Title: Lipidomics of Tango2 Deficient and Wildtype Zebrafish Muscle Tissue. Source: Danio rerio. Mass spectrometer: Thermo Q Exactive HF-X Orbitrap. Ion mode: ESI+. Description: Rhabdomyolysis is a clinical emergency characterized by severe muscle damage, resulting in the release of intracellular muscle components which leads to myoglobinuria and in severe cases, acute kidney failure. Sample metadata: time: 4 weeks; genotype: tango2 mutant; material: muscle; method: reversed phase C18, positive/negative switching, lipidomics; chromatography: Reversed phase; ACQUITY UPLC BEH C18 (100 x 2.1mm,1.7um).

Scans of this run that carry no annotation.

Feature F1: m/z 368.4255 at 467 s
368.4256 999
353.2112 35
344.9762 12
60.0815 10

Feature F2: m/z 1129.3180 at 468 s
430.0920 124
429.0878 162
418.9965 117
415.0367 170
360.0291 306
359.0288 832
356.0711 323
355.0704 695
344.9754 163
341.0172 109
300.0632 297
299.0618 999
286.0118 104
285.0103 350
240.0962 207
239.0953 910
226.0442 107
225.0432 553
221.0847 280
167.0558 590
149.0450 304
91.0579 418

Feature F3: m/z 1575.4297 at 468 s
701.8289 100
429.0865 111
418.9954 152
361.0276 159
360.0285 236
359.0285 642
357.0681 181
356.0725 237
355.0714 444
344.9747 95
301.0608 174
300.0604 341
299.0619 999
285.0092 311
281.0533 121
240.0958 276
239.0953 979
226.0435 136
225.0432 756
221.0844 263
167.0559 571
149.0451 308

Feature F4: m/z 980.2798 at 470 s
429.0900 161
418.9945 67
415.0366 218
359.0289 750
355.0704 435
344.9774 172
342.9986 29
341.0171 80
324.9851 35
299.0622 999
285.0107 212
281.0501 115
268.9788 25
239.0952 557
227.0224 41
225.0432 340
221.0847 181
167.0557 422
149.0450 197
119.0857 39
91.0581 356
73.0475 288

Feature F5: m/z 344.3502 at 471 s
344.3505 999
241.2360 26
240.2340 9

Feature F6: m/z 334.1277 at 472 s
334.1279 356
314.1216 779
294.1154 999
274.1089 37

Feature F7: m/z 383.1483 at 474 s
383.1483 999
363.1420 152
360.0306 7
343.1358 293
327.0781 10
323.1304 7
210.0907 14
109.1014 9
95.0862 6
81.0702 11
60.9230 6
57.0706 5

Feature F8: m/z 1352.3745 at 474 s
709.6709 114
429.0914 152
415.0385 125
361.0302 157
360.0293 282
359.0291 664
357.0685 198
356.0710 190
355.0707 552
344.9763 166
301.0591 177
300.0628 284
299.0620 999
285.0096 331
281.0533 102
240.0951 167
239.0954 979
226.0439 142
225.0433 628
221.0847 268
167.0557 527
149.0452 314

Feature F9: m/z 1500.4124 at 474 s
1345.5621 154
373.1811 171
360.0292 185
359.0295 654
356.0702 188
355.0707 479
345.1862 137
329.1909 141
301.0607 157
300.0632 236
299.0621 949
295.1341 487
285.0095 296
251.1434 313
240.0982 177
239.0950 999
225.0431 656
221.0851 263
167.0558 593
149.0453 281
135.0807 855
119.0859 514

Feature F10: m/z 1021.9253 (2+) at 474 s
1964.7806 68
880.3543 62
879.3506 73
804.3239 97
803.3262 122
625.2606 71
550.2339 80
549.2284 338
529.2120 67
509.1975 70
402.1653 108
389.1774 122
359.0295 85
355.0699 123
345.1841 149
299.0619 117
296.1373 152
295.1333 999
255.1013 170
251.1434 395
239.0955 82
225.0441 63

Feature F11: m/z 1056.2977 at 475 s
415.0363 149
361.0271 205
360.0306 232
359.0284 540
357.0688 239
356.0702 298
355.0706 616
344.9761 145
301.0599 239
300.0627 331
299.0623 999
285.0098 329
281.0526 145
241.0923 152
240.0965 202
239.0954 790
225.0432 492
221.0848 230
167.0559 569
149.0452 371
91.0580 477
73.0475 663

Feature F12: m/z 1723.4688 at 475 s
712.5353 117
415.0351 143
361.0258 131
360.0300 247
359.0290 661
357.0687 103
356.0717 187
355.0703 459
344.9757 129
301.0589 163
300.0625 318
299.0622 999
285.0096 278
281.0519 102
241.0935 117
240.0961 275
239.0950 927
226.0436 153
225.0432 794
221.0846 283
167.0559 492
149.0450 334
